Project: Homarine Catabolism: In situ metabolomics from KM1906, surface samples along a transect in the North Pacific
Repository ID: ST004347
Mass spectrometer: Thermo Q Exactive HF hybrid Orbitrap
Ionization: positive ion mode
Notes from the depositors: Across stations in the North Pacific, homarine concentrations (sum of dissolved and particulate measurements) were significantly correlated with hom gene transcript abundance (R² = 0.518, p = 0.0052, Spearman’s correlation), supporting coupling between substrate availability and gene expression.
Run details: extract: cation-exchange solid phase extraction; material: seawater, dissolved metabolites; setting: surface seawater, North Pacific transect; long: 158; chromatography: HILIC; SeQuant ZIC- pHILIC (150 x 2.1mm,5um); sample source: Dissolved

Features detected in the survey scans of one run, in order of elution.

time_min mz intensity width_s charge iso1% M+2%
11.71 366.109 1.9e4 30 - - -
11.71 143.011 1.7e4 44 - - -
11.72 105.043 5.0e4 143 - - -
11.72 166.065 2.5e4 73 - - -
11.74 296.918 2.2e4 15 - - -
11.74 84.081 1.7e4 7 - - -
11.74 197.009 1.7e4 38 - - -
11.74 89.060 1.6e4 10 - - -
11.75 301.885 1.6e4 41 - - -
11.75 352.909 1.6e4 23 - - -
11.77 124.041 3.6e4 107 - - -
11.77 166.050 1.9e4 74 - - -
11.77 318.896 1.6e4 56 - - -
11.78 88.040 1.7e4 12 - - -
11.78 252.144 1.6e4 22 - - -
11.80 225.016 1.8e4 13 - - -
11.83 304.900 1.9e4 37 - - -
11.83 420.332 1.9e4 51 - - -
11.83 97.065 1.5e4 36 - - -
11.85 179.064 1.8e4 38 - - -
11.85 321.914 1.7e4 17 - - -
11.85 220.932 1.6e4 31 - - -
11.86 77.039 3.5e4 18 - - -
11.86 120.004 2.3e4 15 - - -
11.86 126.053 2.0e4 41 - - -
11.86 128.107 1.9e4 63 - - -
11.86 159.996 1.7e4 17 - - -
11.86 374.854 1.6e4 27 - - -
11.86 556.843 1.6e4 27 - - -
11.86 140.144 1.6e4 8 - - -
11.88 447.348 1.6e4 8 - - -
11.88 230.175 1.5e4 18 - - -
11.89 384.359 1.5e4 17 - - -
11.91 106.053 1.6e4 9 - - -
11.94 201.033 2.7e4 18 - - -
11.94 296.918 2.4e4 33 - - -
11.94 318.939 1.7e4 24 - - -
11.94 399.144 1.5e4 14 - - -
11.96 250.892 1.8e4 40 - - -
11.97 552.872 1.7e4 28 - - -
